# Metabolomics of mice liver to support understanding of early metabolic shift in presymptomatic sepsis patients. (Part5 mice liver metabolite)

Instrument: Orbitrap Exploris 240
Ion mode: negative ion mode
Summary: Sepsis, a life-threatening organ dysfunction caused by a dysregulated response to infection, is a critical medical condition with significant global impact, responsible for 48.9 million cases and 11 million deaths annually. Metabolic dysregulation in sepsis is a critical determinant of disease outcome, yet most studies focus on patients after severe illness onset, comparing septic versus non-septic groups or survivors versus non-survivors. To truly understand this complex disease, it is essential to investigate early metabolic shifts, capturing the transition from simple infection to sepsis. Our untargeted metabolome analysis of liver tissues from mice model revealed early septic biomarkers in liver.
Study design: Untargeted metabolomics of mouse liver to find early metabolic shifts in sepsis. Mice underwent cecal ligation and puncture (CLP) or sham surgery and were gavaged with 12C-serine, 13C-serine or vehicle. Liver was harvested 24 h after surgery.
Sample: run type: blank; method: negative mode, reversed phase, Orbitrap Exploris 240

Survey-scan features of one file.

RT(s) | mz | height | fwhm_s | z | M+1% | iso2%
467 | 253.144 | 1.0e5 | 3 | - | - | -
470 | 383.982 | 1.1e6 | 3 | 1 | 20 | 9
470 | 373.953 | 4.4e5 | 3 | - | - | -
470 | 375.950 | 2.0e5 | 2 | - | - | -
470 | 396.960 | 1.0e5 | 3 | - | - | -
472 | 229.145 | 1.0e5 | 3 | - | - | -
472 | 394.890 | 4.1e5 | 99 | - | - | -
476 | 100.934 | 2.4e6 | 11 | - | - | -
478 | 424.120 | 1.6e5 | 3 | - | - | -
478 | 426.075 | 1.1e5 | 3 | - | - | -
478 | 293.176 | 8.7e6 | 3 | 1 | 18 | 2
478 | 428.070 | 2.2e6 | 3 | 1 | 21 | 27
478 | 438.098 | 1.7e6 | 3 | 1 | 23 | 4
478 | 407.169 | 9.9e5 | 3 | 1 | 19 | -
478 | 418.041 | 9.3e5 | 3 | 1 | 23 | 65
478 | 236.105 | 7.0e5 | 3 | 1 | 15 | -
478 | 451.076 | 4.6e5 | 3 | 1 | 21 | -
478 | 221.155 | 4.4e5 | 3 | - | - | -
478 | 640.271 | 4.2e5 | 3 | - | - | -
478 | 441.047 | 4.1e5 | 3 | 1 | 23 | 29
478 | 361.163 | 3.3e5 | 3 | 1 | 21 | -
478 | 393.101 | 2.2e5 | 3 | - | - | -
478 | 429.151 | 1.7e5 | 3 | - | - | -
478 | 461.088 | 1.4e5 | 3 | - | - | -
478 | 414.091 | 1.4e5 | 3 | - | - | -
478 | 376.098 | 1.3e5 | 3 | - | - | -
478 | 409.145 | 1.3e5 | 3 | - | - | -
478 | 220.147 | 1.2e5 | 3 | - | - | -
478 | 422.035 | 1.2e5 | 3 | - | - | -
478 | 239.067 | 1.2e5 | 3 | - | - | -
478 | 506.086 | 1.1e5 | 3 | - | - | -
478 | 436.103 | 1.1e5 | 3 | - | - | -
480 | 207.139 | 8.6e5 | 3 | 1 | 14 | -
481 | 239.129 | 3.7e5 | 3 | - | - | -
481 | 195.139 | 1.0e5 | 3 | - | - | -
482 | 331.249 | 2.6e5 | 3 | - | - | -
484 | 243.160 | 1.5e5 | 3 | - | - | -
484 | 608.810 | 1.2e5 | 77 | - | - | -
486 | 601.323 | 1.0e5 | 3 | - | - | -
486 | 100.934 | 2.4e6 | 6 | - | - | -
